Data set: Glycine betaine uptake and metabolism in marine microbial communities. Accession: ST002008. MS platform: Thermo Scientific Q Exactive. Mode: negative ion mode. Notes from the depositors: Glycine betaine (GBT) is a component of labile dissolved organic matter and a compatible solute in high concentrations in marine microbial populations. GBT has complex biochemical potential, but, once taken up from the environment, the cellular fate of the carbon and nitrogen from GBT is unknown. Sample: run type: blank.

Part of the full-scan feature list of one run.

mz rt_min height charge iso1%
175.0618 9.94 1.9e5 - -
110.0348 9.94 1.8e5 - -
95.0239 9.94 1.7e5 - -
147.0668 9.94 1.7e5 - -
87.0076 9.94 1.6e5 - -
114.0186 9.94 1.4e5 - -
138.0663 9.94 1.3e5 - -
99.0189 9.94 1.3e5 - -
190.9744 9.94 1.3e5 - -
86.0236 9.95 2.5e5 - -
143.1068 9.95 2.1e5 - -
189.0776 9.95 1.9e5 - -
117.0183 9.95 1.2e5 - -
262.9078 9.95 9.5e4 - -
87.0188 9.95 8.5e4 - -
115.0390 9.97 1.6e5 - -
214.9334 9.97 1.4e5 - -
100.0393 9.97 8.9e4 - -
116.9275 9.98 4.9e5 - -
159.0667 9.98 2.0e5 - -
164.0345 9.98 1.3e5 - -
173.0823 9.98 1.2e5 - -
272.9244 9.98 1.1e5 - -
89.0232 9.98 9.9e4 - -
96.0556 9.98 9.7e4 - -
228.0194 10.00 1.8e5 - -
146.0239 10.01 9.4e4 - -
228.0149 10.03 2.1e5 - -
61.0036 10.05 2.9e5 - -
248.9224 10.05 1.1e5 - -
71.0127 10.08 5.1e5 - -
60.9667 10.08 4.8e5 - -
129.0183 10.08 4.8e5 - -
85.0283 10.08 1.8e5 - -
60.9789 10.09 2.2e5 - -
115.0754 10.11 3.3e5 - -
73.0283 10.11 1.9e5 - -
210.0591 10.12 1.8e5 - -
256.2366 10.12 1.1e5 - -
112.9845 10.12 1.0e5 - -
257.9214 10.12 9.2e4 - -
61.9983 10.14 2.1e5 - -
293.1763 10.14 1.5e5 - -
80.0106 10.15 1.5e5 - -
249.9703 10.15 1.2e5 - -
162.0665 10.17 1.6e5 - -
190.9744 10.17 1.3e5 - -
65.0134 10.18 5.4e5 - -
148.0507 10.18 4.7e5 - -
163.0617 10.18 4.2e5 - -
131.0353 10.18 4.0e5 - -
136.0506 10.18 4.0e5 - -
92.0242 10.18 3.6e5 - -
105.0447 10.18 3.6e5 - -
157.0512 10.18 3.6e5 - -
150.0664 10.18 3.5e5 - -
134.0350 10.18 3.4e5 - -
122.0349 10.18 3.4e5 - -
171.0668 10.18 3.2e5 - -
110.0348 10.18 2.6e5 - -
124.0506 10.18 2.4e5 - -
111.0553 10.18 2.3e5 - -
189.0776 10.18 2.1e5 - -
175.0618 10.18 2.1e5 - -
133.0510 10.18 2.0e5 - -
147.0667 10.18 2.0e5 - -
80.9156 10.18 2.0e5 - -
159.0667 10.18 2.0e5 - -
84.0079 10.18 1.9e5 - -
95.0239 10.18 1.7e5 - -
99.0189 10.18 1.3e5 - -
177.0776 10.18 9.8e4 - -
68.0130 10.20 2.9e5 - -
61.0173 10.20 2.4e5 - -
122.9665 10.20 1.6e5 - -
203.0924 10.22 1.2e5 - -
265.9102 10.23 1.8e5 - -
78.9176 10.23 1.5e5 - -
256.9111 10.26 1.5e5 - -
87.0076 10.26 1.5e5 - -
174.9737 10.26 9.8e4 - -
180.9575 10.28 4.2e5 - -
129.0911 10.28 1.3e5 - -
114.0186 10.31 1.3e5 - -
199.1696 10.31 9.0e4 - -
60.8696 10.32 6.0e5 - -
88.0028 10.32 1.2e5 - -
137.9396 10.32 8.6e4 - -
162.9593 10.34 1.3e5 - -
304.9206 10.36 1.1e5 - -
167.0569 10.37 1.2e5 - -
131.0353 10.39 3.5e5 - -
60.9566 10.39 3.0e5 - -
130.0401 10.39 2.9e5 - -
157.0511 10.39 2.9e5 - -
175.0618 10.39 1.9e5 - -
160.0506 10.39 1.1e5 - -
118.0400 10.40 3.0e5 - -
348.8699 10.40 1.9e5 - -
147.0667 10.40 1.7e5 - -
